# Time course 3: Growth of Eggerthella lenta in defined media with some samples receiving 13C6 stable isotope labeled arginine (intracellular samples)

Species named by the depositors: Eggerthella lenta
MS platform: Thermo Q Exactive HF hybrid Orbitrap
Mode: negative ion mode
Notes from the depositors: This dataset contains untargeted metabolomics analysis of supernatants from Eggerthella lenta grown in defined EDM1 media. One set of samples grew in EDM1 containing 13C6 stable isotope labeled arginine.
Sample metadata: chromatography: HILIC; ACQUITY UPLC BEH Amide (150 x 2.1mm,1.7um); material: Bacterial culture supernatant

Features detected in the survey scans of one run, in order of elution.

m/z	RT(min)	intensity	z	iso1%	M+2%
165.0226	3.96	3.8e4	-	-	-
178.9204	3.96	2.6e4	-	-	-
157.0119	3.96	2.5e4	-	-	-
325.9409	3.96	2.0e4	-	-	-
187.8132	3.96	1.8e4	-	-	-
231.8663	3.96	1.4e4	-	-	-
212.0634	3.96	1.4e4	-	-	-
85.9997	3.97	9.9e4	-	-	-
225.0366	3.97	3.6e4	-	-	-
241.9153	3.97	1.5e4	-	-	-
142.9290	3.97	1.5e4	-	-	-
258.8191	3.98	2.1e4	-	-	-
101.0245	3.98	1.9e4	-	-	-
68.9958	3.99	2.4e5	-	-	-
284.9377	3.99	3.2e4	-	-	-
149.0456	3.99	2.4e4	-	-	-
131.0350	3.99	2.1e4	-	-	-
195.0512	3.99	2.0e4	-	-	-
213.8895	3.99	1.9e4	-	-	-
253.0002	3.99	1.8e4	-	-	-
174.0020	3.99	1.8e4	-	-	-
167.8368	3.99	1.4e4	-	-	-
130.0510	4.00	9.6e4	-	-	-
112.9893	4.00	3.3e4	-	-	-
112.9910	4.00	2.1e4	-	-	-
91.0069	4.00	2.1e4	-	-	-
187.9101	4.00	1.5e4	-	-	-
113.0245	4.00	1.4e4	-	-	-
188.9493	4.02	6.2e4	-	-	-
140.0354	4.02	3.7e4	-	-	-
224.8272	4.02	2.6e4	-	-	-
311.1690	4.02	2.3e4	-	-	-
169.8341	4.02	1.9e4	-	-	-
127.8703	4.02	1.5e4	-	-	-
299.9193	4.03	9.1e4	1	16	-
315.8336	4.03	6.1e4	-	-	-
281.0088	4.03	2.3e4	-	-	-
155.8742	4.03	1.9e4	-	-	-
240.8556	4.03	1.6e4	-	-	-
333.8389	4.03	1.6e4	-	-	-
